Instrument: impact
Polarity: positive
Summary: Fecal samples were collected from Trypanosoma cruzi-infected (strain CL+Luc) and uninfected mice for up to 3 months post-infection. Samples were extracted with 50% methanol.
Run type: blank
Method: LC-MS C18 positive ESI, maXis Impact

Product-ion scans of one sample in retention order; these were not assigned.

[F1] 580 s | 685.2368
99.085; 36 | 117.094; 40 | 175.135; 34 | 177.121; 39 | 184.894; 28 | 389.253; 22 | 417.271; 26 | 621.415; 23 | 682.803; 32 | 683.449; 100

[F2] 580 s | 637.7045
117.094; 53 | 496.329; 29 | 525.359; 34 | 634.427; 39 | 634.764; 34 | 635.427; 100

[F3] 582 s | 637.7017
389.256; 42 | 525.354; 42 | 634.752; 100 | 635.104; 67 | 635.374; 47 | 635.420; 94

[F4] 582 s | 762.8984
108.091; 87 | 117.095; 100 | 175.137; 90 | 186.127; 47 | 233.179; 69 | 371.242; 46 | 380.249; 77 | 389.253; 40 | 438.289; 75 | 447.296; 67 | 496.334; 52 | 563.378; 46 | 621.416; 63 | 737.500; 43

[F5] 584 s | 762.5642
99.084; 67 | 108.092; 96 | 117.096; 99 | 157.126; 70 | 175.135; 80 | 233.179; 82 | 351.227; 64 | 389.252; 58 | 438.288; 65 | 447.295; 90 | 467.312; 74 | 496.329; 97 | 525.353; 83 | 737.502; 100

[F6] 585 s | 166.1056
83.064; 13 | 91.057; 6 | 103.059; 6 | 105.048; 10 | 120.086; 13 | 123.096; 6 | 124.090; 100 | 125.094; 11 | 164.081; 5

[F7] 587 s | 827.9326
99.085; 98 | 108.091; 80 | 115.081; 84 | 117.096; 100 | 137.111; 91 | 157.126; 90 | 166.132; 69 | 175.135; 60 | 186.128; 73 | 195.150; 84 | 409.263; 58 | 445.285; 55 | 505.342; 73 | 591.381; 57

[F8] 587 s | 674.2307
87.050; 76 | 99.085; 55 | 115.080; 68 | 117.095; 93 | 133.089; 100 | 157.127; 90 | 175.137; 67 | 184.894; 57 | 284.816; 66 | 516.343; 57 | 670.465; 60 | 671.450; 57

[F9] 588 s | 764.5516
108.091; 100 | 117.095; 78 | 175.137; 98 | 380.249; 60 | 389.252; 59 | 409.265; 67 | 438.793; 72 | 447.296; 69 | 467.312; 81 | 496.838; 48 | 525.356; 77 | 563.376; 70 | 679.460; 52 | 737.505; 57

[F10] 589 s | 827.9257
99.083; 38 | 108.091; 38 | 115.080; 79 | 117.095; 67 | 137.109; 66 | 175.134; 57 | 215.150; 35 | 233.178; 61 | 405.253; 35 | 447.301; 40 | 467.312; 100 | 505.331; 57 | 778.874; 43 | 795.540; 47

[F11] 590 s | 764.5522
117.095; 64 | 380.247; 55 | 409.271; 93 | 438.287; 100 | 438.794; 56 | 447.294; 69 | 467.310; 100 | 496.331; 85 | 496.836; 44 | 505.338; 48 | 554.372; 46 | 563.385; 50 | 583.391; 48 | 737.508; 65

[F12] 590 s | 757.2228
117.095; 47 | 175.136; 34 | 380.247; 51 | 389.252; 37 | 409.270; 77 | 438.290; 70 | 438.793; 36 | 447.295; 52 | 467.313; 100 | 467.812; 43 | 496.333; 78 | 496.833; 38 | 525.352; 58 | 554.373; 43

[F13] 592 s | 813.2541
115.080; 48 | 117.094; 89 | 137.110; 50 | 175.136; 78 | 186.127; 66 | 313.203; 42 | 438.289; 65 | 453.285; 46 | 511.335; 87 | 764.193; 100 | 764.527; 60 | 764.864; 71 | 765.211; 51 | 809.561; 46

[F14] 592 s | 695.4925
117.094; 16 | 190.907; 28 | 409.765; 16 | 438.281; 27 | 525.357; 16 | 554.384; 16 | 685.466; 20 | 691.981; 87 | 692.483; 100 | 692.984; 40 | 693.445; 47

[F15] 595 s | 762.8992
175.136; 89 | 380.251; 65 | 389.251; 84 | 409.271; 80 | 438.291; 100 | 447.292; 76 | 467.308; 99 | 467.816; 63 | 496.331; 97 | 505.337; 68 | 525.351; 67 | 563.375; 64 | 612.413; 61 | 737.504; 96

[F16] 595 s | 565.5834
281.299; 16 | 282.246; 5 | 282.283; 100 | 283.284; 21 | 299.309; 27 | 300.313; 5 | 309.327; 13 | 310.313; 90 | 311.317; 15 | 312.318; 4 | 327.340; 28 | 328.340; 6 | 563.373; 20 | 565.575; 8

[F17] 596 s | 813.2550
117.094; 62 | 137.111; 63 | 175.137; 81 | 186.129; 100 | 215.152; 50 | 380.248; 48 | 438.296; 50 | 505.333; 45 | 679.456; 46 | 753.488; 53 | 764.194; 91 | 764.525; 83 | 764.871; 88 | 765.191; 56

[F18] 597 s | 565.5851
80.953; 2 | 281.299; 19 | 282.282; 100 | 283.284; 16 | 284.818; 3 | 299.308; 26 | 300.310; 5 | 309.329; 17 | 310.313; 94 | 311.316; 24 | 327.339; 24 | 328.342; 6 | 562.406; 3 | 563.378; 20

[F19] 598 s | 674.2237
117.096; 77 | 175.134; 59 | 284.816; 52 | 410.270; 60 | 438.290; 92 | 446.283; 59 | 460.804; 63 | 489.318; 74 | 496.336; 60 | 511.339; 55 | 670.481; 59 | 670.968; 63 | 671.443; 100 | 672.442; 54

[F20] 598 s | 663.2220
108.091; 40 | 117.095; 72 | 175.137; 51 | 284.816; 100 | 409.264; 93 | 479.283; 60 | 540.362; 63 | 609.390; 44 | 612.414; 47 | 644.441; 45 | 659.445; 72 | 659.785; 41 | 660.454; 63 | 661.448; 100

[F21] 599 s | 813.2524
81.035; 47 | 108.089; 56 | 175.136; 50 | 409.269; 49 | 419.264; 44 | 460.303; 45 | 467.319; 51 | 511.849; 49 | 764.206; 68 | 764.534; 100 | 764.862; 66 | 765.200; 80 | 795.552; 60 | 809.521; 44

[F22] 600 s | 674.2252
117.096; 100 | 233.183; 32 | 284.818; 51 | 380.240; 38 | 389.253; 34 | 465.272; 36 | 482.323; 31 | 487.318; 34 | 490.314; 32 | 496.334; 31 | 555.366; 31 | 563.368; 32 | 613.411; 31 | 670.978; 37

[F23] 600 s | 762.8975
117.093; 56 | 380.248; 87 | 409.271; 83 | 438.294; 96 | 447.291; 86 | 467.310; 94 | 496.334; 87 | 496.834; 65 | 525.349; 100 | 554.377; 62 | 583.397; 65 | 621.420; 64 | 679.467; 57 | 737.503; 57

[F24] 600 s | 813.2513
99.085; 60 | 115.079; 51 | 117.095; 100 | 175.136; 38 | 233.177; 60 | 453.292; 52 | 482.315; 40 | 496.329; 39 | 511.340; 39 | 547.871; 39 | 621.416; 45 | 764.190; 81 | 764.528; 96 | 764.856; 46

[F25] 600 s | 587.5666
80.953; 100 | 184.891; 63 | 584.394; 76 | 585.379; 88

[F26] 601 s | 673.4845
117.095; 58 | 284.816; 22 | 373.234; 23 | 425.269; 21 | 453.296; 28 | 465.275; 25 | 483.310; 22 | 496.833; 23 | 612.408; 23 | 669.966; 82 | 670.464; 100 | 670.959; 46 | 671.470; 28

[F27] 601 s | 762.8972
117.095; 76 | 175.136; 43 | 389.252; 46 | 409.267; 78 | 438.291; 100 | 438.791; 46 | 467.314; 93 | 496.331; 90 | 496.836; 41 | 525.355; 89 | 554.374; 47 | 563.374; 40 | 679.463; 50 | 737.500; 63

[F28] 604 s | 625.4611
289.949; 2 | 393.974; 2 | 415.972; 3 | 475.995; 3 | 477.994; 5 | 540.003; 12 | 541.012; 3 | 558.016; 4 | 622.029; 100 | 622.429; 2 | 623.033; 26

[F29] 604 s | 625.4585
331.959; 2 | 413.974; 2 | 475.997; 3 | 477.991; 6 | 540.007; 11 | 558.014; 4 | 622.029; 100 | 622.426; 2 | 623.034; 22

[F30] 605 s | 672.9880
87.048; 31 | 99.085; 57 | 117.096; 41 | 351.226; 24 | 375.244; 28 | 387.245; 28 | 438.795; 30 | 467.317; 36 | 621.421; 35 | 669.455; 45 | 669.970; 100 | 670.472; 59 | 670.950; 26 | 671.467; 31

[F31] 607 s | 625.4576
331.957; 3 | 393.971; 3 | 413.978; 3 | 455.991; 3 | 476.002; 3 | 477.987; 4 | 540.009; 12 | 541.009; 4 | 558.021; 6 | 622.029; 100 | 622.426; 4 | 623.033; 25

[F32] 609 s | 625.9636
355.071; 6 | 540.003; 6 | 541.006; 9 | 559.022; 6 | 622.031; 24 | 623.036; 100 | 623.419; 8 | 624.036; 15

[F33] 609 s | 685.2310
117.094; 92 | 177.115; 53 | 313.199; 49 | 467.307; 65 | 663.447; 54 | 683.441; 100

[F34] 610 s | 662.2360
115.079; 29 | 117.096; 100 | 137.114; 29 | 342.223; 34 | 389.254; 33 | 409.267; 42 | 467.311; 47 | 496.335; 45 | 525.349; 60 | 583.401; 39 | 583.901; 33

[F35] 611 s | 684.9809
284.814; 35 | 496.336; 53 | 663.200; 37 | 681.462; 69 | 682.794; 41 | 683.120; 65 | 683.459; 100

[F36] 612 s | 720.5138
175.136; 45 | 284.815; 48 | 563.363; 49 | 628.410; 54 | 700.234; 47 | 717.144; 80 | 717.488; 85 | 717.791; 47 | 718.726; 47 | 720.503; 100

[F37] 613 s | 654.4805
81.035; 3 | 87.048; 4 | 108.090; 5 | 117.094; 4 | 175.136; 4 | 447.301; 5 | 651.431; 4 | 651.671; 4 | 651.942; 62 | 652.085; 5 | 652.192; 100 | 652.441; 76 | 652.691; 34 | 652.942; 21

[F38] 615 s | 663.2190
117.094; 58 | 233.176; 40 | 284.824; 31 | 374.229; 31 | 389.259; 31 | 409.263; 53 | 438.794; 32 | 447.294; 41 | 467.311; 64 | 512.347; 31 | 554.383; 34 | 583.400; 48 | 612.906; 34 | 661.456; 100

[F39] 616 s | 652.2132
99.085; 22 | 117.095; 21 | 377.221; 19 | 389.251; 18 | 447.300; 18 | 518.856; 19 | 648.771; 77 | 649.109; 96 | 649.439; 100 | 649.773; 36 | 649.933; 18 | 650.409; 22

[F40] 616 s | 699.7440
198.867; 35 | 453.296; 36 | 649.783; 31 | 662.942; 30 | 679.459; 50 | 684.970; 42 | 696.474; 55 | 697.482; 100 | 697.811; 88 | 698.142; 70

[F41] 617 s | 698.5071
468.309; 16 | 546.700; 17 | 555.370; 18 | 621.420; 15 | 684.722; 16 | 694.968; 26 | 695.230; 98 | 695.481; 100 | 695.718; 79 | 695.973; 29 | 696.220; 62 | 696.470; 55 | 696.713; 16

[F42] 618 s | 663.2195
117.095; 75 | 195.152; 47 | 273.184; 49 | 374.227; 46 | 380.252; 59 | 409.268; 85 | 438.291; 47 | 467.302; 58 | 547.377; 46 | 554.381; 57 | 569.390; 51 | 583.395; 69 | 661.407; 67 | 661.478; 100

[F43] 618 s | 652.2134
117.095; 23 | 409.775; 22 | 525.859; 28 | 576.386; 22 | 634.769; 22 | 648.769; 66 | 648.940; 30 | 649.100; 100 | 649.436; 57 | 649.761; 44 | 650.444; 27

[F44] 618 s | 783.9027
115.082; 59 | 233.181; 56 | 380.245; 66 | 429.287; 63 | 438.789; 70 | 496.331; 64 | 679.459; 55 | 764.201; 82 | 764.526; 69 | 764.878; 71 | 780.017; 100 | 780.286; 57 | 780.531; 80 | 780.781; 63

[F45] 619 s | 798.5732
87.050; 55 | 117.094; 100 | 137.112; 47 | 233.180; 78 | 373.242; 52 | 380.246; 46 | 438.292; 62 | 447.290; 55 | 460.309; 85 | 525.350; 58 | 554.377; 50 | 679.461; 52 | 737.509; 83 | 795.546; 90

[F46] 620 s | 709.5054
175.137; 20 | 186.128; 24 | 691.985; 20 | 705.998; 100 | 706.494; 98 | 706.989; 42 | 707.456; 30 | 707.801; 22 | 709.499; 31

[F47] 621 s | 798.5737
117.094; 100 | 157.126; 56 | 186.129; 66 | 373.240; 59 | 389.250; 68 | 409.261; 84 | 447.297; 76 | 467.311; 61 | 487.324; 77 | 519.348; 56 | 525.852; 74 | 758.515; 61 | 795.550; 71 | 796.554; 59

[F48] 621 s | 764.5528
117.097; 84 | 157.111; 46 | 175.134; 67 | 186.126; 49 | 389.252; 46 | 447.289; 47 | 467.811; 48 | 563.380; 59 | 603.411; 49 | 721.232; 57 | 721.496; 46 | 721.733; 74 | 722.240; 100 | 761.513; 89

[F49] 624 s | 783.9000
175.139; 73 | 371.242; 46 | 380.255; 51 | 409.272; 89 | 409.775; 74 | 438.289; 100 | 447.295; 62 | 496.332; 71 | 525.353; 75 | 554.370; 74 | 737.493; 52 | 764.529; 53 | 780.526; 77 | 781.023; 57

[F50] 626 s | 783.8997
99.085; 76 | 117.093; 59 | 371.246; 69 | 380.252; 58 | 409.265; 54 | 409.776; 57 | 438.290; 79 | 467.313; 100 | 496.333; 70 | 496.834; 64 | 525.343; 61 | 554.371; 66 | 679.454; 71 | 737.498; 77

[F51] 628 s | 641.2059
447.295; 29 | 637.690; 27 | 637.929; 32 | 638.205; 16 | 638.767; 68 | 639.101; 100 | 639.434; 58

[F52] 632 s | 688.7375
176.072; 55 | 467.318; 87 | 673.703; 84 | 685.213; 76 | 686.451; 100 | 687.133; 67

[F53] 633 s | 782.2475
117.094; 67 | 157.107; 61 | 380.249; 71 | 389.260; 54 | 438.291; 100 | 447.290; 54 | 467.312; 85 | 496.329; 74 | 505.338; 58 | 525.360; 61 | 554.374; 72 | 583.908; 54 | 779.525; 72 | 780.039; 58

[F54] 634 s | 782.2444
351.222; 41 | 380.250; 64 | 389.255; 47 | 409.271; 41 | 438.287; 52 | 438.795; 49 | 447.292; 46 | 467.308; 100 | 496.333; 60 | 505.340; 47 | 525.364; 53 | 554.878; 42 | 621.424; 42 | 779.540; 51

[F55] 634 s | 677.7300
233.178; 15 | 284.813; 16 | 351.230; 30 | 467.312; 16 | 496.337; 17 | 673.958; 17 | 674.214; 100 | 674.458; 75 | 675.467; 32

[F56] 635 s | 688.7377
157.107; 59 | 173.103; 60 | 402.265; 67 | 431.278; 57 | 438.289; 100 | 447.293; 66 | 467.305; 61 | 554.889; 56 | 679.473; 76 | 685.223; 83 | 685.476; 60 | 685.710; 100 | 685.976; 97 | 687.158; 66

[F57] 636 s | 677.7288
175.137; 35 | 371.239; 41 | 409.274; 31 | 475.316; 29 | 583.395; 39 | 612.428; 46 | 674.211; 100 | 674.461; 86 | 674.701; 32 | 675.396; 34 | 675.465; 98 | 675.978; 45

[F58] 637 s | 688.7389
99.085; 89 | 117.096; 97 | 395.254; 70 | 409.790; 81 | 447.297; 94 | 489.326; 81 | 554.865; 100 | 685.205; 89 | 685.450; 72 | 685.727; 87 | 685.965; 78 | 686.949; 96

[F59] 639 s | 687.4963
402.259; 48 | 547.380; 64 | 612.416; 47 | 678.469; 55 | 683.991; 54 | 684.461; 88 | 684.721; 51 | 685.223; 100 | 685.450; 57

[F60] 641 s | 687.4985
226.954; 57 | 288.945; 61 | 388.251; 59 | 431.286; 63 | 438.281; 71 | 447.296; 68 | 467.306; 60 | 612.411; 55 | 663.456; 65 | 684.483; 73 | 684.718; 72 | 684.969; 88 | 685.210; 100
